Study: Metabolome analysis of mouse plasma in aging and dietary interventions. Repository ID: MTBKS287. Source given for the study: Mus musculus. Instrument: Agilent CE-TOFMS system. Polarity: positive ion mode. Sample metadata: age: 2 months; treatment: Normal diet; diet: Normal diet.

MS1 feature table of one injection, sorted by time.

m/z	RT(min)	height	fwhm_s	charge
107.072	39.72	3.7e3	7	-
385.290	39.72	2.4e3	21	-
413.323	39.73	3.4e3	23	-
311.254	39.77	4.5e3	20	-
68.019	39.77	3.8e3	7	-
66.277	39.78	7.1e3	7	-
129.032	39.82	9.7e3	11	-
64.979	39.82	2.7e3	6	-
83.149	39.82	2.6e3	11	-
117.009	39.82	2.4e3	3	-
163.001	39.83	3.1e3	9	-
68.072	39.83	2.3e3	5	-
66.521	39.84	4.8e3	6	-
64.018	39.84	2.9e3	57	-
487.365	39.84	2.9e3	7	-
165.008	39.84	2.7e3	11	-
116.986	39.85	4.2e3	3	-
68.067	39.85	2.5e3	7	-
129.029	39.87	1.0e4	8	-
65.902	39.87	9.9e3	9	-
263.003	39.87	3.4e3	18	-
297.239	39.87	2.5e3	13	-
66.545	39.88	5.1e3	5	-
66.997	39.88	3.0e3	5	-
97.172	39.89	5.1e3	43	-
193.036	39.89	4.6e3	19	-
175.024	39.89	4.4e3	12	-
413.330	39.89	3.0e3	5	-
55.037	39.90	9.7e3	9	-
182.038	39.90	2.8e3	13	-
215.019	39.91	8.1e3	18	1
183.211	39.92	2.4e3	34	-
65.977	39.94	9.0e3	6	-
66.024	39.94	8.9e3	3	-
68.997	39.95	5.5e3	18	-
297.245	39.95	2.5e3	15	-
107.072	39.99	3.4e3	13	-
67.247	39.99	2.8e3	8	-
97.202	39.99	2.3e3	7	-
162.995	40.00	3.7e3	25	-
68.023	40.01	4.0e3	7	-
65.958	40.02	9.0e3	4	-
66.305	40.02	6.7e3	11	-
68.071	40.02	2.5e3	10	-
66.507	40.05	5.0e3	5	-
182.032	40.05	2.9e3	13	-
67.025	40.08	3.2e3	6	-
55.037	40.10	1.1e4	14	-
66.028	40.10	8.6e3	6	-
68.023	40.14	3.6e3	5	-
66.024	40.15	8.6e3	9	-
66.390	40.15	5.8e3	5	-
67.474	40.17	2.4e3	5	-
129.033	40.18	1.0e4	25	-
116.986	40.18	4.2e3	8	-
97.211	40.18	2.5e3	6	-
297.245	40.20	2.7e3	5	-
67.166	40.21	3.5e3	5	-
66.502	40.22	4.9e3	6	-
65.963	40.25	8.9e3	7	-
83.149	40.28	2.4e3	5	-
66.530	40.29	4.7e3	5	-
66.606	40.29	4.7e3	4	-
267.228	40.29	2.4e3	23	-
443.342	40.31	3.7e3	4	-
413.323	40.31	3.6e3	101	-
182.037	40.32	3.0e3	18	-
297.245	40.32	2.8e3	24	-
125.039	40.32	2.8e3	133	-
487.358	40.32	2.6e3	3	-
66.380	40.37	6.0e3	4	-
68.019	40.37	3.7e3	7	-
66.029	40.40	8.5e3	4	-
311.254	40.41	4.8e3	48	-
487.366	40.42	3.1e3	3	-
165.008	40.43	2.6e3	5	-
162.995	40.44	3.9e3	8	-
67.276	40.47	2.7e3	7	-
66.230	40.48	8.5e3	11	-
64.932	40.48	2.4e3	4	-
87.082	40.49	2.7e3	29	-
68.023	40.50	3.9e3	3	-
66.992	40.50	3.1e3	7	-
101.009	40.52	2.8e3	46	-
68.998	40.53	5.6e3	35	-
67.318	40.53	2.4e3	6	-
84.077	40.55	2.3e3	71	-
107.072	40.57	3.7e3	21	-
66.277	40.58	6.9e3	5	-
107.069	40.58	3.3e3	7	-
68.017	40.59	4.2e3	6	-
65.996	40.60	8.8e3	3	-
66.024	40.60	8.8e3	11	-
165.015	40.60	2.5e3	10	-
165.008	40.61	2.6e3	9	-
116.997	40.62	4.6e3	18	-
135.028	40.63	3.9e3	73	-
182.038	40.63	2.8e3	23	-
55.037	40.65	1.1e4	3	-
64.942	40.67	2.3e3	5	-
